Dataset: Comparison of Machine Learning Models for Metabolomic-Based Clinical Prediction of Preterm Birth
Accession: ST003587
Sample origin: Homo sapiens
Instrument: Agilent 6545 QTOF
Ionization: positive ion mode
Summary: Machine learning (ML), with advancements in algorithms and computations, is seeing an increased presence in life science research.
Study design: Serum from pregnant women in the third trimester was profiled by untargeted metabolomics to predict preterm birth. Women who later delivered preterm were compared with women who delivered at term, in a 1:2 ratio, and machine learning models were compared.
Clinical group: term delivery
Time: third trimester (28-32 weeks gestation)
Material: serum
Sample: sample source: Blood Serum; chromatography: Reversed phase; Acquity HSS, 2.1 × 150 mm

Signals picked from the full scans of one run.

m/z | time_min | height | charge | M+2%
125.972 | 14.76 | 5.1e2 | - | -
147.952 | 14.77 | 5.8e2 | - | -
252.973 | 14.77 | 5.2e2 | - | -
120.965 | 14.77 | 3.0e2 | - | -
133.930 | 14.77 | 1.1e3 | - | -
112.018 | 14.77 | 5.9e2 | - | -
162.945 | 14.77 | 4.9e2 | - | -
57.934 | 14.77 | 3.4e2 | - | -
74.938 | 14.78 | 4.3e2 | - | -
246.880 | 14.78 | 3.7e2 | - | -
128.963 | 14.78 | 3.0e2 | - | -
156.991 | 14.79 | 3.0e2 | - | -
254.247 | 14.79 | 2.1e2 | - | -
224.164 | 14.79 | 3.0e2 | - | -
100.076 | 14.80 | 4.8e2 | - | -
299.258 | 14.81 | 4.0e2 | - | -
281.247 | 14.84 | 5.2e2 | - | -
395.218 | 14.87 | 3.9e2 | - | -
317.268 | 14.88 | 3.6e2 | - | -
619.489 | 14.91 | 5.8e2 | - | -
430.913 | 14.92 | 2.5e2 | - | -
653.427 | 14.93 | 5.9e2 | - | -
423.250 | 14.93 | 4.5e2 | - | -
655.424 | 14.93 | 3.0e2 | - | -
111.020 | 14.95 | 3.1e2 | - | -
294.938 | 15.18 | 3.4e2 | - | -
430.912 | 15.22 | 3.5e2 | - | -
925.014 | 15.25 | 3.3e2 | - | -
959.961 | 15.32 | 3.7e2 | - | -
430.911 | 15.38 | 2.8e2 | - | -
430.912 | 15.55 | 3.0e2 | - | -
925.016 | 15.65 | 2.4e2 | - | -
143.033 | 15.66 | 2.1e2 | - | -
925.013 | 15.72 | 3.1e2 | - | -
430.912 | 15.80 | 2.9e2 | - | -
925.014 | 15.85 | 3.1e2 | - | -
294.938 | 15.87 | 2.7e2 | - | -
294.938 | 15.97 | 3.3e2 | - | -
430.912 | 16.02 | 2.9e2 | - | -
294.938 | 16.09 | 3.1e2 | - | -
430.911 | 16.19 | 3.0e2 | - | -
430.912 | 16.23 | 2.9e2 | - | -
925.014 | 16.28 | 3.9e2 | - | -
925.014 | 16.53 | 3.5e2 | - | -
925.015 | 16.57 | 2.9e2 | - | -
925.013 | 16.77 | 3.0e2 | - | -
294.938 | 16.81 | 2.8e2 | - | -
430.912 | 16.84 | 2.8e2 | - | -
143.033 | 17.00 | 2.7e2 | - | -
294.938 | 17.20 | 3.3e2 | - | -
925.014 | 17.32 | 3.4e2 | - | -
430.912 | 17.34 | 2.6e2 | - | -
294.938 | 17.51 | 2.6e2 | - | -
925.014 | 17.55 | 3.3e2 | - | -
143.033 | 17.59 | 2.9e2 | - | -
430.912 | 17.67 | 3.5e2 | - | -
143.033 | 17.73 | 3.3e2 | - | -
925.014 | 17.76 | 3.0e2 | - | -
925.014 | 17.86 | 2.9e2 | - | -
925.013 | 17.94 | 2.7e2 | - | -
925.014 | 18.32 | 3.3e2 | - | -
430.912 | 18.42 | 3.3e2 | - | -
294.938 | 18.44 | 3.0e2 | - | -
430.911 | 18.58 | 3.2e2 | - | -
925.014 | 18.60 | 3.3e2 | - | -
925.014 | 18.65 | 3.6e2 | - | -
430.912 | 18.88 | 2.9e2 | - | -
